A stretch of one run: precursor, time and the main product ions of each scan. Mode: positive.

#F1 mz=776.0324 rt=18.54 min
- (167.9951 8)
- (221.0430 7)
- (252.2121 13)
- (253.9580 13)
- (298.0321 9)
- (356.6980 29)
- (383.1420 8)
- (384.7410 49)
- (400.8510 11)
- (426.7831 52)
- (427.1910 9)
- (441.7531 23)
- (467.8490 13)
- (468.8570 68)
- (483.7420 28)
- (484.1270 9)
- (484.5921 10)
- (495.8000 7)
- (510.9930 100)
- (511.5830 9)
- (514.8290 55)
- (515.8851 16)
- (526.0050 8)
- (526.9090 9)
- (541.9061 8)
- (542.8870 72)
- (552.3651 14)
- (553.0160 19)
- (564.7380 18)
- (565.0730 10)
- (578.8040 50)
- (584.9400 11)
- (591.9111 24)
- (605.9811 53)
- (716.0281 56)
- (740.0080 9)

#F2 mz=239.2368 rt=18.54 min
- (42.9410 7)
- (55.0041 14)
- (56.9600 46)
- (66.9400 11)
- (68.9341 22)
- (71.0280 29)
- (72.9980 38)
- (81.0350 27)
- (83.1061 15)
- (85.0700 21)
- (89.1000 26)
- (91.0980 65)
- (95.0731 37)
- (96.9020 7)
- (99.0520 10)
- (105.0490 31)
- (113.1520 6)
- (119.0120 11)
- (121.0280 10)
- (123.1131 20)
- (125.0821 7)
- (135.0481 9)
- (137.0151 8)
- (141.0710 10)
- (147.1260 7)
- (163.0700 14)
- (165.0680 8)
- (168.9841 9)
- (174.9571 7)
- (179.1100 11)
- (183.0990 9)
- (193.0841 10)
- (196.9120 11)
- (203.1951 9)
- (211.1431 10)
- (221.1230 100)

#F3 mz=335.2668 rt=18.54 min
- (57.0040 19)
- (66.9150 6)
- (69.0400 11)
- (70.9980 6)
- (81.0650 16)
- (83.1140 8)
- (84.0670 8)
- (85.0791 18)
- (89.0440 6)
- (95.0920 20)
- (97.1331 12)
- (102.1130 5)
- (107.0620 8)
- (109.1250 15)
- (121.1300 11)
- (123.0800 17)
- (132.9950 7)
- (135.1360 7)
- (146.9881 5)
- (148.9420 35)
- (151.0001 6)
- (171.0780 4)
- (177.0320 24)
- (193.0391 7)
- (202.1660 15)
- (203.0481 7)
- (227.0761 4)
- (233.0961 100)
- (238.9501 5)
- (253.2910 4)
- (260.9750 5)
- (275.2180 6)
- (279.0760 4)
- (299.3320 5)
- (317.1870 17)
- (318.2910 5)

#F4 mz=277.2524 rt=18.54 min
- (54.9920 9)
- (56.9730 64)
- (66.9000 11)
- (69.0580 18)
- (81.0480 19)
- (83.1060 15)
- (92.9780 10)
- (95.0400 41)
- (105.0780 15)
- (108.9540 33)
- (121.1031 21)
- (123.1020 25)
- (125.1011 11)
- (133.1290 22)
- (135.1530 17)
- (146.9970 15)
- (149.0000 13)
- (151.1331 12)
- (157.0101 37)
- (159.0210 23)
- (161.0220 24)
- (163.0280 15)
- (165.0490 27)
- (171.1340 17)
- (172.9750 12)
- (175.1740 17)
- (177.0601 18)
- (179.0910 20)
- (189.1251 12)
- (193.2060 12)
- (203.0340 13)
- (217.1801 13)
- (221.1290 77)
- (234.9210 12)
- (235.2910 100)
- (259.2560 30)

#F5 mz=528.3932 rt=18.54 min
- (56.9650 2)
- (60.0060 2)
- (71.0530 2)
- (83.1170 6)
- (84.9640 7)
- (85.9710 4)
- (88.0311 5)
- (88.9500 4)
- (95.0810 4)
- (104.1250 74)
- (109.0860 13)
- (125.0181 3)
- (133.1141 3)
- (155.1030 6)
- (173.1371 4)
- (176.9640 3)
- (184.0560 100)
- (198.0160 2)
- (229.1581 38)
- (257.1100 3)
- (258.0620 3)
- (265.2701 2)
- (285.2561 3)
- (312.2341 3)
- (327.1481 3)
- (339.2631 59)
- (345.4120 5)
- (369.2060 2)
- (401.1561 3)
- (457.2270 5)
- (466.2461 3)
- (468.4840 2)
- (475.2770 2)
- (493.4221 46)
- (510.4081 17)
- (511.4840 3)

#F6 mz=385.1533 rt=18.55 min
- (69.0790 12)
- (73.1021 17)
- (81.0730 13)
- (83.0181 10)
- (91.0910 49)
- (93.1040 12)
- (107.0321 17)
- (109.0851 16)
- (131.0030 9)
- (149.0390 44)
- (150.9440 26)
- (164.8381 10)
- (166.9470 36)
- (168.9061 16)
- (175.0361 13)
- (221.0150 25)
- (222.0770 14)
- (223.0110 53)
- (225.0741 80)
- (226.1280 37)
- (227.0650 100)
- (229.0070 15)
- (238.8241 11)
- (239.2440 17)
- (240.0200 10)
- (241.0430 51)
- (243.1961 9)
- (275.0280 19)
- (297.1421 20)
- (299.0540 32)
- (301.0920 39)
- (327.0421 14)
- (331.2400 52)
- (341.3400 11)
- (351.2800 16)
- (369.3250 58)

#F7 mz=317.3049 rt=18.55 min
- (44.9120 31)
- (56.9690 100)
- (69.0400 19)
- (71.0160 65)
- (81.0460 24)
- (83.1000 20)
- (85.0850 37)
- (89.0910 86)
- (93.1140 19)
- (95.0690 54)
- (102.0890 14)
- (109.0410 20)
- (111.1441 32)
- (120.9481 15)
- (133.0511 31)
- (135.0940 27)
- (141.0971 13)
- (147.0020 18)
- (149.1080 29)
- (150.9530 17)
- (159.0810 21)
- (161.1580 14)
- (163.1280 13)
- (173.1460 12)
- (175.1170 11)
- (177.0480 17)
- (187.0881 15)
- (205.1821 15)
- (214.9971 16)
- (216.0210 11)
- (217.0730 27)
- (228.9551 15)
- (257.2090 23)
- (261.2381 13)
- (271.1500 16)
- (299.2120 48)

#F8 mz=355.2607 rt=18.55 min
- (55.0290 4)
- (56.9341 26)
- (67.0750 6)
- (70.9790 11)
- (73.0041 73)
- (75.0150 4)
- (81.0881 9)
- (83.0760 8)
- (85.0001 8)
- (91.0480 70)
- (99.0201 3)
- (109.0650 13)
- (111.0620 6)
- (113.1240 3)
- (121.1380 4)
- (123.0930 8)
- (127.0670 4)
- (147.0280 3)
- (149.0570 5)
- (151.0741 3)
- (165.0750 4)
- (185.0571 3)
- (193.0980 3)
- (239.1331 3)
- (245.3041 4)
- (249.1060 10)
- (267.1350 8)
- (268.7271 4)
- (269.0920 19)
- (277.2980 4)
- (284.1690 3)
- (284.9330 100)
- (295.2270 4)
- (299.1330 8)
- (313.1941 4)
- (337.2480 9)

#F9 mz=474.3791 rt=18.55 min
- (54.9110 5)
- (67.0610 14)
- (74.1000 6)
- (81.0770 15)
- (83.0840 7)
- (85.0581 5)
- (95.0040 17)
- (97.0200 4)
- (99.0520 6)
- (101.0281 27)
- (102.0070 5)
- (102.9321 5)
- (109.0870 6)
- (113.0080 7)
- (119.0440 10)
- (121.0071 4)
- (123.1450 10)
- (127.0360 6)
- (128.9810 10)
- (137.1700 4)
- (159.1970 6)
- (167.1460 4)
- (184.0990 4)
- (195.0831 8)
- (215.9760 4)
- (245.0690 100)
- (260.2090 4)
- (275.1960 4)
- (313.1901 5)
- (325.2680 7)
- (333.2340 14)
- (397.2321 7)
- (401.2141 19)
- (418.2520 19)
- (439.4500 9)
- (457.2500 12)

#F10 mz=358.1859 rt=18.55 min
- (57.0120 9)
- (69.0370 5)
- (71.0570 3)
- (73.0510 11)
- (80.9360 7)
- (83.0431 3)
- (85.1050 3)
- (91.0120 5)
- (95.0841 4)
- (99.0331 100)
- (99.9510 36)
- (121.1150 10)
- (123.0960 6)
- (135.0951 5)
- (161.0440 3)
- (174.9890 2)
- (177.0780 10)
- (178.1170 3)
- (188.8941 3)
- (193.0641 3)
- (201.1980 4)
- (202.1870 5)
- (226.0200 5)
- (228.9280 7)
- (238.0751 4)
- (247.2480 3)
- (257.1111 3)
- (259.1141 6)
- (269.0121 5)
- (270.2031 25)
- (285.1481 4)
- (297.2790 4)
- (299.2930 3)
- (302.8970 6)
- (303.2511 5)
- (341.2810 17)

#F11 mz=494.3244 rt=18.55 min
- (58.9050 5)
- (80.9750 8)
- (85.0830 4)
- (86.0820 10)
- (88.9750 10)
- (95.0310 6)
- (97.0000 6)
- (104.0651 75)
- (109.1040 10)
- (123.1241 7)
- (126.1001 4)
- (135.0871 8)
- (147.1750 4)
- (151.1500 5)
- (153.0040 6)
- (164.9790 5)
- (176.9741 4)
- (180.1210 5)
- (180.9501 7)
- (184.1100 100)
- (191.1520 5)
- (195.0941 7)
- (198.9541 4)
- (210.1180 4)
- (239.0820 4)
- (285.2740 4)
- (353.1360 11)
- (383.1950 24)
- (385.0630 6)
- (438.4230 7)
- (441.4191 6)
- (458.3800 5)
- (459.3121 9)
- (476.3741 46)
- (476.8810 5)
- (477.4441 6)

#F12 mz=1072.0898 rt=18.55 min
- (290.8850 2)
- (481.8200 2)
- (489.8811 49)
- (490.2130 54)
- (491.0450 100)
- (491.6570 5)
- (523.1110 3)
- (533.8690 16)
- (534.2081 15)
- (534.7380 10)
- (535.0600 38)
- (642.3510 2)
- (657.5120 4)
- (756.7890 2)
- (770.7300 2)
- (1001.7040 2)
- (1008.9540 2)

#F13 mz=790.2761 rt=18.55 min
- (68.9270 3)
- (81.0350 9)
- (83.0941 3)
- (95.0650 19)
- (97.1060 4)
- (98.0991 11)
- (109.1251 11)
- (111.0890 3)
- (112.0440 9)
- (121.0600 4)
- (123.0450 3)
- (126.0540 10)
- (135.1570 3)
- (140.1120 9)
- (154.1040 7)
- (168.0760 12)
- (180.1440 4)
- (182.1630 7)
- (184.0600 5)
- (194.1360 3)
- (196.0871 9)
- (210.1470 5)
- (220.2020 2)
- (233.2840 4)
- (234.1801 2)
- (238.2701 3)
- (249.3090 2)
- (250.2580 7)
- (251.2180 3)
- (265.8441 4)
- (266.2071 100)
- (266.8000 3)
- (268.1950 40)
- (276.1981 30)
- (294.2870 24)
- (312.1990 73)

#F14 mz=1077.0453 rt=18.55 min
- (80.9091 64)
- (108.0231 100)
- (121.0400 34)
- (204.9090 41)
- (270.1830 53)
- (306.8941 51)
- (343.1450 53)
- (360.1940 34)
- (437.0490 91)
- (447.4210 90)
- (470.3990 35)
- (493.7960 33)
- (515.5830 42)
- (517.7290 52)
- (537.3950 60)
- (587.3910 39)
- (613.4700 79)
- (658.5340 36)
- (679.0840 46)
- (682.5830 41)
- (684.0220 42)
- (697.0370 55)
- (697.4420 72)
- (734.4040 43)
- (753.7380 87)
- (758.0120 51)
- (780.9000 55)
- (845.1680 59)
- (871.2540 48)
- (901.7180 37)
- (926.4600 39)
- (929.0120 86)
- (958.9080 79)
- (980.7330 45)
- (1006.1540 33)
- (1059.7371 55)

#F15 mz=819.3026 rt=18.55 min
- (81.0280 28)
- (85.0120 16)
- (93.0471 7)
- (94.9620 57)
- (96.0820 9)
- (97.1230 69)
- (99.0571 9)
- (109.0810 49)
- (111.0550 20)
- (119.1151 7)
- (121.0300 9)
- (125.1301 14)
- (126.1050 8)
- (133.0680 12)
- (134.9770 7)
- (137.0350 32)
- (141.1030 14)
- (149.1781 8)
- (150.9411 11)
- (163.0100 14)
- (165.1811 8)
- (168.9010 7)
- (179.1701 13)
- (181.0850 8)
- (184.0920 24)
- (189.1471 9)
- (193.1920 17)
- (209.0850 7)
- (235.1901 25)
- (245.2521 25)
- (263.2090 74)
- (280.2700 74)
- (299.1860 100)
- (324.3081 13)
- (537.0820 7)
- (654.8700 8)

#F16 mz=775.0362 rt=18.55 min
- (216.0511 32)
- (221.1180 23)
- (222.1540 27)
- (223.0710 18)
- (238.9390 28)
- (240.9921 23)
- (252.1740 20)
- (284.1750 27)
- (295.1980 18)
- (307.9340 16)
- (355.8400 27)
- (382.8950 18)
- (383.6690 43)
- (384.0660 20)
- (387.1330 16)
- (425.8370 51)
- (454.6841 18)
- (467.8210 60)
- (470.8090 16)
- (471.7910 20)
- (482.7870 49)
- (483.3030 30)
- (483.8000 38)
- (495.0380 20)
- (509.8710 82)
- (513.7531 28)
- (514.2471 43)
- (541.9830 100)
- (552.0280 44)
- (563.9891 18)
- (577.6981 31)
- (578.0361 68)
- (590.9350 26)
- (604.9980 76)
- (609.9280 25)
- (715.0700 97)

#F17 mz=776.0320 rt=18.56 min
- (349.1481 25)
- (357.8351 20)
- (386.0701 31)
- (415.8720 26)
- (426.8050 28)
- (427.7820 84)
- (432.1390 23)
- (441.7621 33)
- (442.7971 75)
- (468.8631 40)
- (469.4641 34)
- (469.9210 100)
- (477.3840 26)
- (485.1610 39)
- (496.7860 20)
- (511.1390 29)
- (511.6120 35)
- (511.9980 80)
- (514.7790 46)
- (515.6091 54)
- (515.9520 38)
- (516.5690 27)
- (543.9190 98)
- (553.1700 27)
- (554.2240 26)
- (565.6670 22)
- (579.0360 22)
- (579.8200 73)
- (580.1470 31)
- (585.9780 21)
- (593.0181 69)
- (607.0551 93)
- (611.8370 25)
- (649.2250 25)
- (716.6940 46)
- (717.0441 62)

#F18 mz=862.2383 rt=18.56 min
- (81.0050 5)
- (83.1020 3)
- (83.9970 2)
- (92.9670 2)
- (95.0970 9)
- (97.9980 9)
- (109.0520 4)
- (111.0320 2)
- (111.9850 10)
- (121.0721 5)
- (123.1430 4)
- (140.0920 11)
- (149.1441 4)
- (154.1490 15)
- (166.1360 3)
- (168.0401 15)
- (182.2350 8)
- (184.0630 5)
- (192.0160 3)
- (210.1211 3)
- (220.1680 5)
- (221.2210 4)
- (223.2770 4)
- (231.1911 2)
- (238.2470 100)
- (239.1301 2)
- (240.2770 32)
- (248.2340 20)
- (266.1701 15)
- (284.2010 42)
- (844.1200 3)

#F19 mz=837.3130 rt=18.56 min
- (70.8831 19)
- (80.9930 39)
- (83.0310 22)
- (85.0941 21)
- (86.0990 15)
- (91.0461 28)
- (95.0321 62)
- (97.0971 34)
- (109.0730 60)
- (111.1290 21)
- (123.0930 60)
- (125.9640 14)
- (139.1200 23)
- (152.1840 14)
- (167.9560 15)
- (184.0501 81)
- (189.1070 15)
- (195.0450 18)
- (202.1321 26)
- (206.1901 15)
- (210.1860 16)
- (212.0960 21)
- (216.0820 23)
- (245.1481 23)
- (251.2720 14)
- (262.1860 16)
- (280.1530 36)
- (308.2850 38)
- (310.2191 23)
- (340.3011 100)
- (494.8921 17)
- (526.3220 19)
- (576.1880 22)
- (623.4861 14)
- (636.7361 15)
- (654.3810 15)

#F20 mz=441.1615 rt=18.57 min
- (67.0430 8)
- (68.9721 12)
- (81.0080 11)
- (83.0651 10)
- (95.1160 15)
- (97.0700 11)
- (99.0920 100)
- (107.1480 7)
- (109.0970 22)
- (111.0921 7)
- (117.1060 8)
- (119.0990 7)
- (121.0501 11)
- (123.0920 9)
- (127.0860 12)
- (135.0601 17)
- (137.0910 6)
- (139.0560 7)
- (149.0710 8)
- (152.9780 23)
- (158.9651 57)
- (177.1710 8)
- (181.0910 41)
- (199.0900 17)
- (203.1060 14)
- (235.1490 8)
- (273.1451 8)
- (329.1040 9)
- (339.1790 12)
- (340.3841 7)
- (341.3430 16)
- (352.1090 41)
- (381.3170 54)
- (385.2250 50)
- (405.4090 8)
- (423.3430 18)

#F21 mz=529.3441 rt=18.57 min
- (86.0640 5)
- (184.0860 100)
- (258.1220 2)
- (346.3860 3)
- (417.2300 7)
- (473.3401 7)
- (511.4200 23)

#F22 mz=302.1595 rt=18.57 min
- (56.9870 9)
- (57.9711 4)
- (61.9640 4)
- (67.0030 5)
- (71.0721 3)
- (80.9791 11)
- (83.1120 6)
- (84.0400 4)
- (85.0401 9)
- (95.0840 6)
- (99.0461 100)
- (102.0240 36)
- (105.0141 5)
- (107.0021 7)
- (109.1270 4)
- (117.0420 3)
- (118.9410 3)
- (120.9501 3)
- (123.1580 13)
- (141.0290 5)
- (141.9890 3)
- (147.0820 4)
- (150.9871 3)
- (162.0780 6)
- (163.0340 21)
- (172.9820 5)
- (174.1560 3)
- (189.0000 3)
- (202.0770 22)
- (212.9851 12)
- (222.9610 3)
- (224.0140 3)
- (230.1791 3)
- (242.9171 3)
- (267.1880 5)
- (284.3140 11)

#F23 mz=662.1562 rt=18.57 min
- (67.0151 32)
- (81.0741 89)
- (98.0280 5)
- (123.0810 59)
- (141.0520 5)
- (158.1131 6)
- (166.1460 33)
- (184.0671 100)
- (202.1390 21)
- (383.9080 19)
- (398.7710 18)
- (412.0560 15)
- (426.0050 14)
- (426.7470 16)
- (427.0690 5)
- (428.0811 5)
- (440.8081 10)
- (453.0120 6)
- (453.7390 31)
- (454.0960 16)
- (468.6990 18)
- (469.0331 13)
- (482.6920 10)
- (483.9711 5)
- (494.7910 6)
- (495.8710 62)
- (497.8280 5)
- (509.9451 10)
- (510.8401 81)
- (524.9250 29)
- (536.8741 6)
- (537.7590 56)
- (538.1041 32)
- (577.7880 17)
- (619.7181 54)
- (620.3090 6)

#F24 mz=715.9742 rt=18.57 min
- (68.9141 13)
- (71.0290 14)
- (95.0390 12)
- (110.8901 15)
- (119.0350 38)
- (121.0940 15)
- (177.0950 34)
- (195.1031 24)
- (212.1051 13)
- (238.1680 14)
- (356.7990 51)
- (384.9410 82)
- (398.8540 14)
- (399.7470 24)
- (400.8510 33)
- (426.8120 76)
- (441.7401 31)
- (468.7931 67)
- (479.7050 17)
- (483.9570 40)
- (495.7270 20)
- (510.9261 100)
- (511.4911 13)
- (514.6900 41)
- (515.1270 25)
- (522.0250 12)
- (526.8510 17)
- (536.8720 15)
- (542.6710 15)
- (543.0490 24)
- (548.1150 14)
- (563.9700 19)
- (564.8981 33)
- (578.8840 63)
- (591.8951 16)
- (605.9680 63)

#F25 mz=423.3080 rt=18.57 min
- (56.9980 6)
- (67.0020 3)
- (69.0830 2)
- (81.0810 5)
- (83.0431 2)
- (84.0120 2)
- (97.0880 4)
- (102.1260 2)
- (104.9850 2)
- (109.0590 6)
- (111.0720 3)
- (119.0220 2)
- (121.1590 4)
- (123.1611 7)
- (135.0500 5)
- (137.0950 3)
- (149.0640 3)
- (151.0601 3)
- (157.0590 4)
- (165.0681 12)
- (247.2980 2)
- (279.0821 2)
- (283.3520 3)
- (284.2650 5)
- (284.8641 3)
- (311.2950 2)
- (339.2440 3)
- (340.3571 21)
- (341.3330 100)
- (355.2880 7)
- (363.3061 6)
- (367.2340 10)
- (387.3420 3)
- (395.2710 4)
- (405.3640 10)

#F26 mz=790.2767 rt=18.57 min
- (69.0371 5)
- (81.0320 19)
- (83.0820 6)
- (95.0860 31)
- (98.0040 13)
- (109.0951 11)
- (112.0940 13)
- (121.0140 12)
- (122.0681 6)
- (126.0980 9)
- (127.0661 6)
- (137.0910 6)
- (140.0840 10)
- (140.9760 8)
- (154.0901 10)
- (182.1001 9)
- (183.7820 5)
- (184.1000 21)
- (195.0701 5)
- (196.2120 7)
- (197.0661 7)
- (210.2291 9)
- (211.2620 6)
- (224.9911 5)
- (234.2230 7)
- (251.2431 11)
- (266.2371 65)
- (267.2291 94)
- (268.1560 17)
- (269.2201 35)
- (276.1720 15)
- (277.2230 40)
- (294.3191 8)
- (295.1610 24)
- (312.1830 48)
- (313.2440 100)

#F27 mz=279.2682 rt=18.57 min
- (56.9560 14)
- (68.9781 3)
- (81.0610 4)
- (83.0320 3)
- (95.0350 4)
- (97.0991 2)
- (109.1130 3)
- (111.0910 3)
- (121.1340 3)
- (125.0860 3)
- (149.0220 100)

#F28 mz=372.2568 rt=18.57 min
- (55.0300 6)
- (56.9921 29)
- (70.9960 31)
- (72.1001 9)
- (73.0551 53)
- (73.9881 12)
- (82.9800 10)
- (91.0851 48)
- (95.0590 10)
- (100.9971 38)
- (102.0571 14)
- (110.9901 65)
- (112.0360 22)
- (123.0611 7)
- (129.0280 100)
- (129.9860 34)
- (147.0600 32)
- (148.1710 12)
- (148.9910 14)
- (149.9960 10)
- (150.9510 6)
- (167.0161 7)
- (168.0280 8)
- (169.1150 10)
- (267.2750 9)
- (269.0470 6)
- (269.9420 10)
- (285.0130 28)
- (285.9680 77)
- (300.0861 13)
- (301.0741 14)
- (302.1870 11)
- (319.1540 5)
- (354.1910 5)
- (355.2100 6)
- (356.1280 35)

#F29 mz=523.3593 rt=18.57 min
- (86.0870 5)
- (104.0820 65)
- (105.1240 23)
- (123.0430 3)
- (125.0011 4)
- (149.0931 3)
- (167.0071 2)
- (184.0750 100)
- (185.1510 33)
- (258.0471 3)
- (267.2570 3)
- (340.1490 2)
- (342.1100 2)
- (351.2321 3)
- (359.1270 2)
- (359.9060 9)
- (365.2851 8)
- (381.2590 4)
- (403.1440 3)
- (403.4610 3)
- (422.0941 2)
- (430.2110 5)
- (446.1701 3)
- (463.4350 52)
- (469.3441 3)
- (505.3680 25)
- (505.9131 3)

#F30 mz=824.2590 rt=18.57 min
- (71.0570 21)
- (95.0360 20)
- (138.0560 14)
- (184.0940 100)
- (202.0341 20)
- (283.2171 14)
- (287.0181 16)
- (299.3600 11)
- (303.2830 23)
- (340.1020 14)
- (341.3121 79)
- (346.1601 14)
- (411.0680 15)
- (426.3641 28)
- (443.2320 12)
- (451.2610 13)
- (479.4600 17)
- (490.3260 12)
- (531.6381 12)
- (559.4580 15)
- (560.2710 15)
- (565.7830 13)
- (596.1520 68)
- (603.1990 13)
- (622.4770 13)
- (623.1250 12)
- (637.3000 13)
- (641.4660 16)
- (658.3260 18)
- (665.1180 17)
- (677.0070 16)
- (678.6040 22)
- (752.6390 12)
- (778.6100 16)
- (806.1960 14)
- (806.7330 16)

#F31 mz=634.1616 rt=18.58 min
- (62.0360 2)
- (71.0580 4)
- (89.0690 5)
- (95.1050 10)
- (133.1151 6)
- (155.9450 5)
- (174.1581 100)
- (183.9990 7)
- (291.0910 3)
- (356.7350 5)
- (384.0451 6)
- (384.6880 10)
- (397.6851 2)
- (398.2000 2)
- (399.8090 2)
- (425.8271 13)
- (426.8300 6)
- (440.7020 4)
- (441.0920 3)
- (467.9211 12)
- (468.7870 6)
- (482.8081 4)
- (484.0170 3)
- (496.7950 3)
- (510.0001 11)
- (510.9050 3)
- (524.8530 4)
- (549.4880 4)
- (551.9680 16)
- (583.9501 2)
- (598.3021 2)

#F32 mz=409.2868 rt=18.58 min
- (54.9570 2)
- (57.0230 11)
- (68.9940 5)
- (71.0401 4)
- (80.9871 6)
- (83.0281 6)
- (95.0250 3)
- (97.0140 3)
- (109.0701 5)
- (121.0380 2)
- (123.1520 7)
- (125.0530 2)
- (149.1560 3)
- (151.1160 2)
- (165.0400 3)
- (191.0630 2)
- (203.2461 2)
- (227.0640 7)
- (228.9650 4)
- (241.1021 6)
- (269.0430 4)
- (283.2440 5)
- (297.0891 17)
- (349.4231 5)
- (353.2180 100)
- (373.2420 3)
- (391.2730 5)
- (409.2870 75)

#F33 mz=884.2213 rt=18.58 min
- (100.0780 8)
- (123.0221 8)
- (137.0070 6)
- (146.8610 6)
- (183.8510 10)
- (200.9860 7)
- (246.1970 6)
- (267.1310 100)
- (273.2320 7)
- (287.1651 6)
- (310.3810 25)
- (363.0070 6)
- (397.9210 7)
- (401.2850 17)
- (410.3170 6)
- (422.4391 9)
- (428.6700 11)
- (463.0510 12)
- (494.0101 8)
- (539.0760 7)
- (557.8800 7)
- (576.2600 6)
- (585.3210 7)
- (600.1800 8)
- (612.2390 9)
- (616.5410 20)
- (618.6340 6)
- (622.0801 7)
- (630.8580 7)
- (684.8450 10)
- (701.5290 6)
- (702.1460 6)
- (765.9360 7)
- (824.0230 6)
- (840.5070 7)
- (848.0201 10)

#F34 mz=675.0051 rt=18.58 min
- (109.0731 8)
- (123.8871 4)
- (136.9340 5)
- (184.1851 6)
- (196.0520 6)
- (311.2390 26)
- (354.7330 31)
- (355.8971 10)
- (369.8380 6)
- (370.9840 15)
- (382.4120 33)
- (382.7670 50)
- (383.1460 12)
- (397.9320 31)
- (398.7600 15)
- (424.7791 44)
- (425.1310 40)
- (440.0420 9)
- (440.4040 6)
- (440.8490 7)
- (466.7680 68)
- (467.1050 38)
- (468.2970 5)
- (480.8830 7)
- (482.0800 14)
- (508.9040 93)
- (523.8720 46)
- (535.6650 7)
- (549.8701 5)
- (550.6290 6)
- (551.0370 100)
- (582.8721 11)
- (601.6910 4)
- (614.8640 7)
- (625.3600 5)
- (675.0020 19)

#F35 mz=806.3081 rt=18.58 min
- (70.0440 13)
- (70.9561 9)
- (81.0681 35)
- (83.1191 45)
- (95.0420 30)
- (96.0800 29)
- (97.0460 22)
- (98.1161 13)
- (109.0150 24)
- (110.0650 13)
- (111.0250 37)
- (123.0250 26)
- (139.0881 9)
- (158.0500 14)
- (184.0611 100)
- (250.2861 11)
- (266.1281 14)
- (276.0470 12)
- (292.2671 37)
- (293.1910 13)
- (310.3080 16)
- (312.2591 9)
- (465.0911 13)
- (471.3340 13)
- (489.9610 17)
- (501.8880 11)
- (526.1970 10)
- (528.4410 9)
- (534.0620 15)
- (547.2180 9)
- (613.4170 10)
- (624.3030 13)
- (709.0670 13)
- (734.5630 11)
- (771.2471 15)
- (789.2930 19)

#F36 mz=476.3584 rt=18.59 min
- (72.9851 14)
- (80.9881 3)
- (90.9640 8)
- (97.0481 2)
- (117.0930 14)
- (119.1310 3)
- (149.0370 53)
- (159.0650 5)
- (167.0141 43)
- (195.0180 2)
- (221.0591 77)
- (223.0530 5)
- (225.0441 89)
- (227.0180 15)
- (229.1561 3)
- (239.0670 100)
- (281.1300 14)
- (283.1230 3)
- (284.8110 2)
- (285.1391 3)
- (295.1291 80)
- (298.2080 3)
- (298.9771 90)
- (313.0520 19)
- (335.3381 2)
- (339.1471 7)
- (341.3850 2)
- (354.9800 15)
- (363.1831 4)
- (364.1021 6)
- (367.2451 3)
- (369.1241 81)
- (381.3120 50)
- (420.1610 2)
- (458.2580 4)
- (476.3560 30)

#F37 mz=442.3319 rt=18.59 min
- (58.9780 28)
- (69.0140 26)
- (70.9370 28)
- (81.0070 26)
- (83.0740 25)
- (95.0740 60)
- (97.0731 32)
- (99.0531 86)
- (100.1010 31)
- (102.1110 67)
- (109.0870 27)
- (121.0021 25)
- (123.0921 49)
- (135.0330 27)
- (149.1010 25)
- (158.9560 81)
- (167.0820 22)
- (181.0441 25)
- (182.1011 25)
- (184.0920 22)
- (216.1630 69)
- (217.1891 24)
- (266.3340 37)
- (284.6870 29)
- (285.1150 33)
- (310.3000 30)
- (313.1590 71)
- (335.1730 100)
- (351.1230 38)
- (353.2440 34)
- (369.3530 71)
- (382.1600 34)
- (386.1870 64)
- (389.2740 21)
- (407.1850 41)
- (424.4570 38)

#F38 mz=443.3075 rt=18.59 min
- (57.0010 6)
- (71.0390 11)
- (121.0871 5)
- (139.0750 13)
- (149.0200 2)
- (167.0950 2)
- (185.0871 29)
- (203.1541 100)
- (315.1990 3)
- (388.2160 4)

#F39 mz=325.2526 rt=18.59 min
- (56.9991 100)
- (67.0470 25)
- (68.9991 94)
- (71.0450 69)
- (81.0410 49)
- (83.0650 61)
- (84.9700 35)
- (95.0580 60)
- (97.0230 71)
- (111.1230 60)
- (121.0901 31)
- (123.1180 53)
- (125.1570 47)
- (135.0540 33)
- (136.9540 18)
- (149.0370 30)
- (153.0291 18)
- (162.9911 18)
- (169.1040 19)
- (172.9840 36)
- (175.0490 19)
- (181.0061 19)
- (195.1811 18)
- (199.1410 41)
- (201.0290 20)
- (213.0670 61)
- (215.1901 21)
- (237.1460 19)
- (241.1070 36)
- (242.1370 21)
- (243.2000 65)
- (251.1950 22)
- (265.1641 25)
- (269.1340 79)
- (297.1800 33)
- (307.3300 75)

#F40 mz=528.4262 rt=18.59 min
- (57.0450 2)
- (59.9970 5)
- (66.8931 5)
- (68.9111 3)
- (71.0670 3)
- (81.0560 4)
- (84.9830 3)
- (85.9191 3)
- (89.1200 5)
- (95.0860 5)
- (97.0870 4)
- (104.0431 81)
- (109.0650 15)
- (111.0570 3)
- (123.1620 3)
- (133.0840 6)
- (137.0900 4)
- (155.0490 9)
- (173.0690 14)
- (184.0660 97)
- (185.0190 3)
- (229.0831 78)
- (247.1520 3)
- (257.9241 4)
- (265.2981 6)
- (326.7661 2)
- (328.2721 2)
- (339.3330 100)
- (387.2580 3)
- (457.4301 7)
- (466.2020 3)
- (468.4741 2)
- (475.3971 5)
- (493.3770 70)
- (494.0101 3)
- (510.4170 21)

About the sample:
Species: Homo sapiens
MS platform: Orbitrap Eclipse
Method: MS/MS in quadrupole linear ion trap
Material: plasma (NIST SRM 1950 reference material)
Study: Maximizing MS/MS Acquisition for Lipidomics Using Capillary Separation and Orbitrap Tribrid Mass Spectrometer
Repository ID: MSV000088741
